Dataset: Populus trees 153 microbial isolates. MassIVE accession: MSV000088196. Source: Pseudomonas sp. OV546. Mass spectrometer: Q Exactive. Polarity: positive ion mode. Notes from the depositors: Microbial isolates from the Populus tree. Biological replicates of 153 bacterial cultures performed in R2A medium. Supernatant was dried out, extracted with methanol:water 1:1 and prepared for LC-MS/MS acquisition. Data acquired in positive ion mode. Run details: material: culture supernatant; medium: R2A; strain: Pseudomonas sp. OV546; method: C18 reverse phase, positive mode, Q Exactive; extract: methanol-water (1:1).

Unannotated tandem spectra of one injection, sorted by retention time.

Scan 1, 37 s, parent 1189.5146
1127.5139 = 100.0 / 1171.5029 = 68.0 / 1128.5160 = 31.0 /
1172.5034 = 18.3 / 1189.5083 = 7.4 / 1143.4969 = 6.5 /
1099.5195 = 6.0 / 1109.4977 = 4.7 / 383.1342 = 4.3 /
681.9204 = 4.0

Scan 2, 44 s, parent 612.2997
286.1402 = 100.0 / 456.2096 = 56.8 / 171.0767 = 13.8 /
268.1294 = 13.0 / 189.0872 = 10.9 / 457.2126 = 8.0 /
287.1439 = 7.8 / 343.1616 = 4.5

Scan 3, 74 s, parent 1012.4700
842.4368 = 100.0 / 711.4152 = 80.7 / 380.2662 = 52.5 /
824.4294 = 29.8 / 880.4168 = 22.2 / 476.2986 = 18.4 /
843.4400 = 17.7 / 902.4461 = 16.6 / 806.4149 = 14.8 /
742.3719 = 14.3

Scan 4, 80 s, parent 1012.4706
711.4160 = 100.0 / 842.4379 = 91.4 / 380.2664 = 84.3 /
824.4262 = 28.8 / 880.4187 = 24.1 / 843.4409 = 22.5 /
712.4182 = 19.7 / 902.4504 = 19.1 / 476.2990 = 18.1 /
458.2882 = 17.5

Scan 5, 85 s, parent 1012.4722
842.4373 = 100.0 / 711.4167 = 76.2 / 380.2658 = 57.4 /
824.4282 = 33.6 / 880.4112 = 27.1 / 476.2987 = 21.1 /
843.4371 = 19.1 / 902.4470 = 18.4 / 458.2877 = 17.0 /
693.4053 = 15.9

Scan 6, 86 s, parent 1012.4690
842.4393 = 100.0 / 711.4164 = 95.9 / 380.2661 = 69.4 /
880.4174 = 30.7 / 824.4300 = 29.3 / 902.4498 = 28.1 /
843.4437 = 26.6 / 771.4269 = 18.3 / 958.4344 = 18.2 /
693.4050 = 17.0

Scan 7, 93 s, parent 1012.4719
842.4383 = 100.0 / 711.4151 = 84.4 / 380.2663 = 57.9 /
824.4288 = 30.8 / 880.4188 = 25.2 / 693.4068 = 21.7 /
843.4402 = 21.5 / 902.4470 = 20.3 / 458.2879 = 20.1 /
476.2996 = 15.4

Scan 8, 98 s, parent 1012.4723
842.4373 = 100.0 / 711.4148 = 86.1 / 380.2661 = 68.2 /
843.4358 = 29.9 / 458.2884 = 23.0 / 712.4146 = 19.2 /
902.4448 = 18.6 / 476.2983 = 17.0 / 862.4031 = 15.3 /
824.4229 = 15.2

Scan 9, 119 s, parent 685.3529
529.2621 = 100.0 / 302.1715 = 36.9 / 359.1931 = 19.9 /
530.2653 = 16.0 / 511.2516 = 9.4 / 171.0766 = 8.7 /
483.2574 = 7.2 / 228.0983 = 7.0 / 398.1677 = 6.9

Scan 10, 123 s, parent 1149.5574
471.2206 = 100.0 / 979.4492 = 48.8 / 809.3791 = 46.8 /
509.2370 = 19.0 / 679.3452 = 18.0 / 980.4514 = 15.8 /
301.1507 = 15.3 / 810.3807 = 9.5 / 472.2222 = 9.3 /
396.1879 = 9.1

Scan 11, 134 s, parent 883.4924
713.3837 = 100.0 / 883.4902 = 54.1 / 543.3146 = 45.2 /
551.2831 = 27.4 / 714.3866 = 21.0 / 525.3049 = 13.1 /
695.3731 = 10.9 / 171.0769 = 9.5 / 544.3193 = 8.4 /
523.2870 = 8.1

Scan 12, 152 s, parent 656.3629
302.1714 = 100.0 / 656.3622 = 37.0 / 242.1139 = 33.0 /
327.2031 = 30.3 / 355.1982 = 27.2 / 543.2782 = 25.6 /
171.0767 = 19.8 / 284.1608 = 9.8 / 303.1751 = 7.6 /
227.1391 = 6.0

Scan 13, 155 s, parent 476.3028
458.2879 = 100.0 / 380.2661 = 46.8 / 133.0861 = 44.8 /
476.2986 = 38.0 / 459.2908 = 17.9 / 332.1833 = 13.2 /
177.1124 = 12.0 / 381.2695 = 5.5 / 440.2774 = 4.0

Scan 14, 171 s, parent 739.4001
399.2244 = 100.0 / 569.2937 = 65.7 / 171.0766 = 15.6 /
570.2966 = 11.1 / 400.2278 = 10.0 / 302.1713 = 9.9 /
268.1296 = 7.3 / 456.2458 = 5.1 / 410.2404 = 5.1 /
551.2824 = 4.8

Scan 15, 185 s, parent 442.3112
183.1494 = 100.0 / 211.1443 = 87.3 / 212.1479 = 22.6 /
231.1707 = 21.2 / 184.1528 = 20.5 / 310.2130 = 18.5 /
213.1600 = 9.8 / 311.2165 = 6.8 / 249.1238 = 5.6 /
232.1743 = 5.3

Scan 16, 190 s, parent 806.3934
455.2143 = 100.0 / 183.1495 = 60.4 / 211.1444 = 43.9 /
340.1873 = 32.2 / 526.2874 = 30.2 / 554.2827 = 25.9 /
456.2170 = 17.0 / 344.1461 = 14.5 / 120.0810 = 11.6 /
245.0773 = 9.4

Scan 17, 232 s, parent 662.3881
277.1663 = 100.0 / 234.1240 = 41.5 / 390.2505 = 32.7 /
249.1714 = 31.5 / 229.1551 = 8.3 / 278.1700 = 8.1 /
362.2553 = 6.2 / 342.2393 = 5.4 / 391.2540 = 4.4

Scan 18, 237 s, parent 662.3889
277.1664 = 100.0 / 234.1241 = 40.5 / 390.2506 = 33.0 /
249.1714 = 26.7 / 278.1699 = 8.9 / 229.1551 = 7.1 /
362.2559 = 7.1 / 342.2391 = 4.9

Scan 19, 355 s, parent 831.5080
284.2224 = 100.0 / 496.3024 = 91.7 / 595.3711 = 68.6 /
256.2274 = 43.8 / 213.0872 = 32.2 / 413.2657 = 26.3 /
312.1558 = 20.7 / 201.1235 = 16.7 / 497.3065 = 15.6 /
596.3754 = 13.9

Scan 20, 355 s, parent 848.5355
595.3712 = 100.0 / 496.3025 = 80.9 / 284.2226 = 52.8 /
256.2274 = 24.1 / 413.2655 = 23.7 / 596.3743 = 20.1 /
312.1559 = 14.8 / 514.3127 = 14.2 / 201.1236 = 12.2 /
213.0872 = 12.0

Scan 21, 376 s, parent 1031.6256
595.3708 = 100.0 / 496.3026 = 75.8 / 284.2225 = 64.4 /
256.2273 = 25.4 / 413.2640 = 22.6 / 596.3740 = 19.5 /
514.3129 = 18.7 / 201.1237 = 15.8 / 213.0873 = 15.2 /
613.3812 = 14.3

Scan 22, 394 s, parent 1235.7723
595.3711 = 100.0 / 496.3025 = 48.0 / 284.2224 = 28.6 /
613.3814 = 16.9 / 606.3723 = 16.7 / 596.3746 = 15.0 /
514.3132 = 13.1 / 413.2650 = 12.5 / 726.4656 = 12.3 /
708.4556 = 12.3

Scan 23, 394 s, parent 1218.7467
595.3713 = 100.0 / 496.3026 = 72.9 / 284.2225 = 49.7 /
413.2651 = 20.2 / 596.3745 = 19.8 / 514.3130 = 17.3 /
201.1237 = 17.2 / 256.2275 = 16.1 / 613.3819 = 15.3 /
606.3727 = 15.1

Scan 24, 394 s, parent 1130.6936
595.3712 = 100.0 / 496.3027 = 65.3 / 284.2225 = 48.6 /
256.2273 = 22.4 / 413.2650 = 21.9 / 596.3742 = 17.8 /
514.3127 = 14.5 / 613.3812 = 14.0 / 213.0872 = 13.5 /
201.1237 = 13.3

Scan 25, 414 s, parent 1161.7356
595.3712 = 100.0 / 496.3026 = 54.9 / 284.2225 = 32.0 /
613.3820 = 18.5 / 532.3347 = 16.2 / 413.2647 = 15.4 /
596.3741 = 15.3 / 726.4658 = 15.3 / 708.4549 = 15.1 /
514.3136 = 14.5

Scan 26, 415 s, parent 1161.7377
595.3710 = 100.0 / 496.3024 = 56.1 / 284.2225 = 30.5 /
532.3348 = 15.9 / 596.3743 = 15.5 / 726.4655 = 15.1 /
413.2645 = 14.9 / 613.3821 = 14.5 / 514.3142 = 12.9 /
708.4552 = 12.2

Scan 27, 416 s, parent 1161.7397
595.3709 = 100.0 / 496.3025 = 55.3 / 284.2224 = 29.7 /
613.3822 = 17.7 / 596.3741 = 16.7 / 726.4658 = 16.0 /
532.3345 = 15.4 / 413.2650 = 14.9 / 514.3138 = 13.2 /
708.4543 = 13.2

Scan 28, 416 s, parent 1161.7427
595.3711 = 100.0 / 496.3025 = 50.2 / 284.2224 = 28.9 /
413.2649 = 19.4 / 596.3745 = 17.5 / 613.3824 = 16.7 /
532.3350 = 16.1 / 514.3137 = 14.4 / 726.4656 = 13.2 /
631.4039 = 13.0

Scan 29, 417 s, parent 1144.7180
496.3022 = 100.0 / 284.2223 = 89.5 / 595.3707 = 77.5 /
256.2274 = 41.4 / 497.3055 = 36.6 / 596.3741 = 34.9 /
213.0872 = 29.3 / 532.3346 = 18.0 / 285.2256 = 17.7 /
296.1973 = 17.6

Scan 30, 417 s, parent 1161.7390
595.3713 = 100.0 / 496.3023 = 48.7 / 284.2223 = 33.1 /
532.3348 = 17.8 / 726.4654 = 17.4 / 596.3737 = 16.5 /
613.3823 = 14.8 / 413.2654 = 14.1 / 256.2271 = 12.3 /
631.4040 = 12.1

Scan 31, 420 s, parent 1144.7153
595.3707 = 100.0 / 496.3022 = 92.2 / 284.2223 = 81.1 /
256.2273 = 34.3 / 596.3740 = 29.6 / 213.0871 = 25.5 /
497.3055 = 23.8 / 413.2646 = 17.1 / 312.1556 = 16.1 /
201.1235 = 15.6

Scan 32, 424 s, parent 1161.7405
595.3706 = 100.0 / 496.3022 = 46.2 / 284.2223 = 32.7 /
413.2645 = 15.7 / 596.3737 = 15.5 / 613.3822 = 15.5 /
726.4647 = 13.8 / 256.2273 = 13.5 / 514.3123 = 11.5 /
532.3340 = 11.5

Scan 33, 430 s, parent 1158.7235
595.3705 = 100.0 / 496.3021 = 64.0 / 284.2222 = 46.7 /
413.2646 = 20.3 / 256.2272 = 18.6 / 514.3126 = 15.1 /
613.3810 = 13.4 / 213.0871 = 13.0 / 201.1234 = 13.0 /
596.3740 = 12.6

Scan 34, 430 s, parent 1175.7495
595.3704 = 100.0 / 496.3020 = 48.7 / 284.2221 = 31.6 /
613.3810 = 17.2 / 413.2645 = 16.5 / 596.3737 = 15.7 /
514.3124 = 13.6 / 726.4651 = 13.2 / 708.4545 = 12.4 /
256.2271 = 11.8

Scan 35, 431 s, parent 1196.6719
1196.6792 = 100.0 / 784.4234 = 11.8 / 964.5020 = 10.5 /
791.3998 = 9.9 / 1024.5233 = 9.3 / 994.5142 = 7.8 /
1152.6377 = 7.6 / 1180.7081 = 6.6 / 132.9642 = 6.4 /
531.7646 = 6.0

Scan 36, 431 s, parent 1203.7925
595.3708 = 100.0 / 496.3022 = 56.8 / 284.2224 = 32.2 /
726.4648 = 18.7 / 797.4156 = 18.6 / 613.3810 = 18.5 /
596.3745 = 16.1 / 413.2645 = 15.8 / 514.3133 = 13.9 /
256.2276 = 13.3

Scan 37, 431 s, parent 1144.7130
581.3553 = 100.0 / 284.2224 = 82.5 / 482.2866 = 67.8 /
256.2274 = 37.8 / 413.2650 = 34.5 / 452.3125 = 24.1 /
298.1401 = 22.5 / 500.2972 = 21.7 / 599.3660 = 16.1 /
266.2119 = 13.8

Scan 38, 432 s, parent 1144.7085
581.3552 = 100.0 / 284.2224 = 76.3 / 482.2867 = 69.5 /
256.2274 = 32.9 / 413.2649 = 30.7 / 452.3125 = 25.9 /
500.2975 = 21.8 / 298.1402 = 20.9 / 599.3658 = 18.8 /
582.3585 = 16.0

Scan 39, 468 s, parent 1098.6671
256.1910 = 100.0 / 468.2709 = 85.0 / 567.3395 = 84.8 /
228.1961 = 71.6 / 213.0872 = 40.5 / 696.4298 = 36.9 /
539.3443 = 33.8 / 312.1557 = 33.6 / 201.1236 = 30.9 /
296.1973 = 30.8

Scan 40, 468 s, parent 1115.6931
567.3397 = 100.0 / 468.2710 = 99.0 / 256.1910 = 88.4 /
696.4297 = 66.0 / 714.4398 = 63.2 / 228.1960 = 48.7 /
532.3339 = 47.5 / 631.4028 = 46.6 / 213.0872 = 32.7 /
383.2292 = 30.5

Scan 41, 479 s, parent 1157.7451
284.2223 = 100.0 / 496.3026 = 98.4 / 595.3702 = 95.7 /
700.4244 = 72.5 / 682.4137 = 69.4 / 256.2271 = 50.2 /
518.3187 = 47.0 / 1127.6416 = 42.6 / 617.3873 = 38.1 /
829.4667 = 31.7

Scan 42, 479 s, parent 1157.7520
496.3023 = 100.0 / 595.3713 = 98.6 / 284.2221 = 91.7 /
700.4243 = 69.9 / 682.4132 = 67.6 / 256.2274 = 66.1 /
617.3873 = 57.6 / 1127.6378 = 46.5 / 1097.6250 = 46.1 /
312.1553 = 38.9

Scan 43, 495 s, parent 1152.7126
310.2380 = 100.0 / 522.3177 = 71.7 / 282.2431 = 69.3 /
621.3866 = 63.5 / 696.4299 = 37.6 / 213.0872 = 32.7 /
312.1556 = 31.3 / 593.3915 = 28.4 / 201.1235 = 28.3 /
296.1973 = 27.0

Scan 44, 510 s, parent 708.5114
551.3291 = 100.0 / 495.2666 = 64.6 / 607.3917 = 62.0 /
552.3322 = 22.0 / 663.4547 = 14.7 / 608.3951 = 14.6 /
496.2700 = 10.3 / 664.4553 = 5.1 / 123.0806 = 4.7 /
439.2037 = 4.5

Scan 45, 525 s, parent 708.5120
551.3289 = 100.0 / 607.3917 = 66.3 / 495.2664 = 66.1 /
552.3325 = 21.9 / 663.4543 = 16.5 / 608.3949 = 15.8 /
496.2701 = 10.4 / 664.4567 = 5.3 / 439.2028 = 5.1
